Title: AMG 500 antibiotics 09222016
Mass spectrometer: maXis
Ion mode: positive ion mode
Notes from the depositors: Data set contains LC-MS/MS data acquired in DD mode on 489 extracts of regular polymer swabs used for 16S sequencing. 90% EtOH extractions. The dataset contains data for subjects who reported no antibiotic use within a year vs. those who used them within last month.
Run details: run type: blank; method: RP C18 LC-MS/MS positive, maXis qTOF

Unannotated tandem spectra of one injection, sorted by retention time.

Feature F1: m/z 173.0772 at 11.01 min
84.9541 9
85.9622 8
102.9485 7
124.9561 14
125.9633 6
130.9636 18
131.9429 9
132.0054 13
132.9615 7
142.9613 8
143.9758 9
148.9773 24
149.9413 22
149.9674 9
150.0129 15
150.0721 4
150.9743 13
151.9360 6
153.9624 10
155.9676 10
162.0075 10
167.9563 16
173.0787 100

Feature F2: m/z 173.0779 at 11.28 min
90.9027 24
102.9461 17
105.9631 20
106.0403 5
108.9145 15
120.9788 11
122.0172 30
130.9684 15
131.9314 30
132.0014 26
139.9660 12
146.9161 13
148.9796 48
149.9410 100
150.0145 19
151.9370 11
153.9588 11
155.9731 17
167.9494 61
173.0758 73

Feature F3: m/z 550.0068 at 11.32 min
90.9448 12
94.9450 12
95.0079 27
108.9568 12
113.9641 30
115.9601 51
117.9609 15
133.9700 100
149.9773 12
151.9789 17
166.0243 12
191.9554 12
245.9425 18
247.9329 58
250.9038 11
270.9227 17
321.9239 11
436.9716 11
440.4625 12
471.9908 15
496.4728 15
523.9484 14
526.0045 14
526.7371 12
526.9888 76
536.9916 15
545.9470 13
547.3022 13

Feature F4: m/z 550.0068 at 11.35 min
95.0107 13
115.9617 16
131.9742 10
133.9698 100
151.9799 31
193.0110 11
239.9620 11
247.9299 32
257.0865 14
319.9387 10
321.9180 15
369.3537 16
398.7708 10
438.7363 12
440.4729 10
444.7458 13
470.9972 18
481.0092 14
486.5012 11
503.3069 11
506.5837 15
518.8629 10
526.9426 13
526.9926 66
527.5028 45
537.9767 11
538.4896 10
545.9699 21

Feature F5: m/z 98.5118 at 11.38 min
86.0039 12
86.9391 16
87.0025 62
95.9269 19
96.0092 100

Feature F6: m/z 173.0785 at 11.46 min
108.9121 8
122.0168 10
130.9767 11
131.9270 12
148.9734 8
149.9394 67
167.9677 9
173.0768 100

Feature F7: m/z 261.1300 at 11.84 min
160.9077 19
220.2038 9
241.2705 10
261.1324 100

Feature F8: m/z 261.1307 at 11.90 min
180.9675 5
218.1905 14
236.8901 6
245.0798 8
259.0907 9
259.1199 18
261.1316 100

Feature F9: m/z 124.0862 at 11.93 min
81.0692 15
124.0848 100

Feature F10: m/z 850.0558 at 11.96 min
87.0426 7
183.9532 4
188.0506 3
189.1267 3
233.9721 5
236.9606 5
243.9450 5
245.9372 11
246.9144 6
250.2533 3
266.9226 4
299.9295 8
317.9373 6
319.9308 5
348.9719 4
357.9495 5
391.9778 5
449.9566 4
471.9517 5
563.9676 4
564.9754 5
583.9708 6
584.0113 4
630.5685 4
655.9630 4
675.9744 11
808.0001 100
809.0107 15

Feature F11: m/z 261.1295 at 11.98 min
109.1010 7
182.9150 12
185.1242 13
197.0611 8
261.1315 100

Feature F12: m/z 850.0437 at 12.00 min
87.0442 9
127.0401 4
151.0096 4
152.9998 6
175.9923 11
185.9514 4
231.1493 5
233.9798 7
243.9382 4
245.9394 14
246.9144 4
248.9191 6
266.9275 8
299.9198 4
362.2579 4
543.9634 9
563.9686 5
655.9656 4
675.9766 8
679.4621 4
695.9853 4
716.3210 4
746.5521 4
807.8679 5
808.0047 100
809.0015 22
810.0117 4
850.0497 12
